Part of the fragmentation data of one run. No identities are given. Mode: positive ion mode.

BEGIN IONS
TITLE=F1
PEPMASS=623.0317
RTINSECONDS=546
206.966 19
245.938 24
269.939 18
289.942 27
290.007 16
291.945 23
309.954 15
331.953 46
393.971 44
397.383 17
415.969 20
455.990 18
456.982 16
475.993 42
477.990 35
540.003 67
558.010 33
623.030 100
END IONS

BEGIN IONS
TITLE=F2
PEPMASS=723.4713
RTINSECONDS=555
151.075 44
152.081 7
162.023 17
171.119 7
173.128 7
179.049 40
181.046 8
191.107 10
233.059 13
308.092 100
309.096 23
313.276 10
391.159 38
391.278 14
392.274 18
393.296 14
394.164 9
395.157 16
END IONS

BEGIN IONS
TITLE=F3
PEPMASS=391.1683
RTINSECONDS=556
105.070 5
131.085 5
147.121 5
157.008 15
166.085 7
171.024 11
175.987 5
183.023 8
186.005 5
211.011 5
215.010 5
225.037 5
305.122 11
307.129 7
313.274 5
375.321 13
391.168 100
END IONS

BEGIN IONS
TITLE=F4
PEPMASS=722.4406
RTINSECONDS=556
151.074 29
152.079 5
162.021 13
179.048 33
180.050 8
184.071 6
191.110 10
233.061 10
245.057 4
308.091 100
308.296 10
309.092 16
310.092 6
394.160 5
395.310 7
594.392 5
701.958 6
722.438 29
END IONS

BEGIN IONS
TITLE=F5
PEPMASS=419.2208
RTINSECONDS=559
145.008 5
163.019 6
187.056 5
201.069 8
299.180 92
300.182 22
301.178 31
327.174 19
328.178 7
329.174 11
345.185 57
346.186 17
347.182 19
348.184 4
401.210 10
402.215 6
403.210 7
419.222 100
END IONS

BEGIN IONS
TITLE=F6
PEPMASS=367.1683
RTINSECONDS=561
105.069 8
119.087 8
145.005 8
146.991 8
158.988 8
161.134 7
170.987 8
174.985 6
175.017 5
188.994 7
197.038 5
201.038 6
213.070 11
321.164 9
349.155 8
350.154 5
351.161 11
367.170 100
END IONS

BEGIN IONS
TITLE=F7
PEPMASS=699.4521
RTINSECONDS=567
263.232 9
277.220 7
279.231 13
339.287 11
343.159 100
344.162 19
345.157 35
346.163 11
347.168 20
361.172 16
363.189 19
365.188 13
419.212 89
420.214 15
421.212 37
422.211 11
423.211 13
699.460 10
END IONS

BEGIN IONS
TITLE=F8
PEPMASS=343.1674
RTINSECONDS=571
145.007 10
147.005 6
151.002 9
159.023 15
161.021 9
185.037 9
191.054 7
201.072 6
213.068 7
227.097 6
229.101 8
241.104 10
297.164 57
298.169 8
299.160 18
325.156 12
327.160 7
343.169 100
END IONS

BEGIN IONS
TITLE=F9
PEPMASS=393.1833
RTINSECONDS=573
131.085 5
161.003 4
161.026 6
163.988 6
171.005 4
173.005 6
187.149 6
189.032 6
197.041 6
199.054 6
203.015 5
211.055 7
213.027 7
213.046 5
265.257 4
293.132 5
347.177 5
393.183 100
END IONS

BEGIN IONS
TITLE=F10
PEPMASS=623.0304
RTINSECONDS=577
227.923 21
289.947 28
331.949 20
337.232 32
343.160 100
345.160 28
373.961 22
393.972 35
413.976 30
455.992 28
457.990 19
475.992 25
477.990 37
478.989 19
540.004 68
558.011 78
621.470 40
623.035 82
END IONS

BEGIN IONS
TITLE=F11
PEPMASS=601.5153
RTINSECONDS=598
221.154 5
299.136 7
301.211 5
305.245 4
315.131 5
343.221 4
561.505 5
601.514 100
END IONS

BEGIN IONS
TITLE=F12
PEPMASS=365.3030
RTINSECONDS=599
363.287 12
365.303 100
END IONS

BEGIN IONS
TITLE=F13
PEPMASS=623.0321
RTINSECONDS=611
125.989 19
247.929 33
271.935 25
289.942 17
290.927 17
311.943 24
329.955 16
331.953 24
393.969 32
395.965 16
413.975 25
414.962 15
455.988 23
475.996 43
477.988 52
540.003 71
558.016 54
623.032 100
END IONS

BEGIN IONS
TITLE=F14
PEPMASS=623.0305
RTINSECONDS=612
125.992 13
204.970 11
269.934 11
289.943 12
290.933 11
309.953 12
310.994 11
331.950 19
393.971 45
413.975 12
415.974 16
455.986 21
475.995 12
477.987 31
540.007 67
542.012 12
558.014 30
623.030 100
END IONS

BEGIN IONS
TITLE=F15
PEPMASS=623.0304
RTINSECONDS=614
269.938 24
311.005 18
331.951 25
333.950 18
339.177 17
343.157 16
345.174 18
351.959 23
373.960 18
393.972 22
415.972 41
455.987 35
475.997 27
477.992 41
540.010 79
558.012 61
602.586 19
623.030 100
END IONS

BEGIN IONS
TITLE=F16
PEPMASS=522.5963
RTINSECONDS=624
264.272 11
522.596 100
END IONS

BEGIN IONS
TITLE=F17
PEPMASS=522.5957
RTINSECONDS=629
270.311 5
522.595 100
END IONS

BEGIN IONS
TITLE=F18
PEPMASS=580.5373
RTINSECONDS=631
97.098 7
121.098 6
163.151 7
165.163 7
181.159 6
213.187 6
217.186 8
227.193 6
247.243 17
265.251 47
266.255 6
297.279 100
298.284 33
299.283 5
383.363 12
384.363 6
577.496 14
578.483 6
END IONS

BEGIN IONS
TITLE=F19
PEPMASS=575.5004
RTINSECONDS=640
121.099 4
157.107 3
247.242 3
265.221 2
265.251 4
297.279 12
298.283 3
319.261 7
457.364 2
573.408 4
573.472 3
575.500 100
END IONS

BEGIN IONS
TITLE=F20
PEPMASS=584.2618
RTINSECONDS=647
227.117 7
271.144 5
286.130 12
288.146 5
299.140 100
300.143 16
301.152 10
584.260 21
END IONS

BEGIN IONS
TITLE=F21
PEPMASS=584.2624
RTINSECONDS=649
211.086 4
213.098 5
227.118 8
271.104 6
271.144 4
286.130 21
287.130 5
299.139 100
300.142 28
301.153 7
584.262 33
END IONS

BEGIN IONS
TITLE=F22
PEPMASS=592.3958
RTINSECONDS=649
150.067 11
151.075 83
152.081 10
175.076 18
191.107 14
216.077 6
217.086 26
297.276 10
416.364 100
417.369 52
418.372 15
441.376 8
482.375 16
483.378 4
557.382 14
558.391 6
576.578 4
592.398 5
END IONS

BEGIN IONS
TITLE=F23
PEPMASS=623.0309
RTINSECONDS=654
191.956 14
267.942 14
291.938 14
309.953 14
331.952 19
349.959 22
351.960 23
393.973 39
413.975 36
415.972 16
455.987 31
457.982 14
475.993 42
477.988 24
540.005 100
541.002 22
558.021 36
623.031 80
END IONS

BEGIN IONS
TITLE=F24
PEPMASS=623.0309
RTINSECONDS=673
247.932 19
311.950 18
331.951 37
351.963 31
353.955 19
371.970 23
391.973 16
393.971 44
413.976 30
415.974 20
457.981 17
475.992 42
476.985 18
477.986 25
540.005 88
558.012 57
620.494 22
623.030 100
END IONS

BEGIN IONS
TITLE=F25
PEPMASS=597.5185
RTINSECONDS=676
121.102 5
135.119 7
149.132 7
163.146 6
167.142 4
247.242 14
248.245 5
265.253 22
266.255 6
297.279 100
298.282 19
597.514 7
END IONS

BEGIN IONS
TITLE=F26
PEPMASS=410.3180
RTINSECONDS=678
123.081 9
135.081 7
137.135 6
147.115 6
150.067 24
151.075 100
152.081 8
163.076 7
163.148 7
177.091 6
189.090 12
190.097 5
191.107 28
191.177 6
203.107 8
203.180 7
206.130 5
410.317 86
END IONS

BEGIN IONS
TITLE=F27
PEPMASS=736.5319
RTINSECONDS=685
184.073 12
265.248 7
300.293 7
455.294 9
554.449 4
572.524 10
573.519 13
601.527 5
665.308 4
734.513 4
734.628 6
736.532 100
END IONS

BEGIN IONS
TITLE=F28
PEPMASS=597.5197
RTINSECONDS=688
95.085 4
115.087 12
116.069 6
121.102 5
135.118 7
139.111 5
149.131 7
151.150 6
163.149 4
247.242 10
248.247 5
265.252 27
266.257 6
297.279 100
298.283 16
299.283 5
356.284 4
597.520 51
END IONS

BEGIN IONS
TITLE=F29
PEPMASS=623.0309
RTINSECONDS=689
236.240 28
262.253 33
264.268 39
331.953 32
351.956 26
393.975 30
413.979 28
415.971 28
455.987 42
457.977 26
475.992 42
477.987 35
540.009 84
558.014 40
604.603 51
605.601 29
621.423 25
623.034 100
END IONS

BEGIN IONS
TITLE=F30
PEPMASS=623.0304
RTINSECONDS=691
262.251 16
264.271 22
265.266 16
269.939 29
282.272 16
289.946 17
310.017 17
393.969 40
413.976 24
414.954 17
475.993 26
477.992 19
478.984 16
540.004 71
604.605 17
605.593 19
621.438 16
623.030 100
END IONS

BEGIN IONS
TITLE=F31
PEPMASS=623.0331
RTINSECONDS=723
237.244 22
247.933 23
269.935 19
311.946 18
391.975 21
393.966 37
415.970 20
455.989 40
475.988 40
477.987 32
478.986 19
540.007 95
541.004 20
558.014 32
605.610 23
619.367 34
621.416 18
623.029 100
END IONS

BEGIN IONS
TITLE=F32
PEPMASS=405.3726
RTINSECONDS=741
111.045 8
123.042 3
137.058 9
150.070 4
177.091 3
402.348 3
403.354 15
405.374 100
END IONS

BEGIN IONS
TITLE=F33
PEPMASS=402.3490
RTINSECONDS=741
111.044 9
136.053 12
137.060 25
138.067 12
149.056 12
163.076 16
177.092 26
191.105 8
402.350 100
END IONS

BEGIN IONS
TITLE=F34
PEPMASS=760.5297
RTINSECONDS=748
101.070 100
157.119 6
186.124 9
371.234 8
758.534 6
END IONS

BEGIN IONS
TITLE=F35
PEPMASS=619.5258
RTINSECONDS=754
242.280 51
297.278 53
331.958 47
475.994 47
540.007 100
558.016 34
617.456 48
619.519 90
END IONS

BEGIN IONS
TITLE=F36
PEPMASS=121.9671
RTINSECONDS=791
103.956 43
105.953 24
107.061 10
121.966 100
END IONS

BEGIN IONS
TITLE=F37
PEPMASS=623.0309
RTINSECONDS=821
115.090 44
186.965 26
269.928 21
289.949 32
290.927 20
329.955 31
331.954 27
333.949 21
393.974 41
413.982 39
415.983 23
455.987 63
475.995 47
477.988 35
540.008 77
558.008 29
559.026 27
623.031 100
END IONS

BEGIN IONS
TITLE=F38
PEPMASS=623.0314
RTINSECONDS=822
245.939 26
290.006 19
291.933 25
311.948 23
312.011 17
331.952 23
353.954 18
391.966 31
393.970 31
413.979 39
455.984 48
457.979 23
475.995 27
477.984 24
540.009 100
558.017 72
620.697 19
623.031 81
END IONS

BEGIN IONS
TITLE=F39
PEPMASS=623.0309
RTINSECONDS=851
247.932 12
269.938 15
289.940 15
290.927 12
331.951 23
333.951 19
351.963 22
353.956 16
393.970 41
413.976 28
415.969 12
455.987 35
475.992 42
477.990 50
540.005 66
541.008 14
558.014 35
623.030 100
END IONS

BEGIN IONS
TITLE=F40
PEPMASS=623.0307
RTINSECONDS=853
247.932 16
269.937 14
287.946 14
289.944 13
331.956 17
351.960 16
352.943 14
353.959 12
393.968 37
413.976 36
415.973 26
455.984 22
475.993 22
477.990 35
540.005 89
541.010 18
558.017 26
623.032 100
END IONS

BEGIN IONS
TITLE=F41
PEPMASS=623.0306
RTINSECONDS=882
125.992 15
247.934 16
267.940 15
289.945 23
309.950 15
311.944 24
331.954 34
353.956 22
393.970 47
413.978 23
415.969 24
455.986 35
475.994 29
477.987 37
540.004 78
541.014 19
558.013 33
623.031 100
END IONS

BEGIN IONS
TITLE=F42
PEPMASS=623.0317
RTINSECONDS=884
247.929 11
269.935 11
289.943 19
290.928 15
329.959 10
331.954 30
349.963 12
351.959 15
393.970 31
413.979 18
415.972 36
455.987 31
457.984 10
475.992 40
477.991 36
540.006 63
558.016 29
623.036 100
END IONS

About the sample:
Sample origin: Homo sapiens
Mass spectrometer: maXis
Study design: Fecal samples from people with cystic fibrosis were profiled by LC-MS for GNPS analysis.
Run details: clinical group: cystic fibrosis; material: feces
Study: CF Fecal study
Keywords: cystic fibrosis, fecal
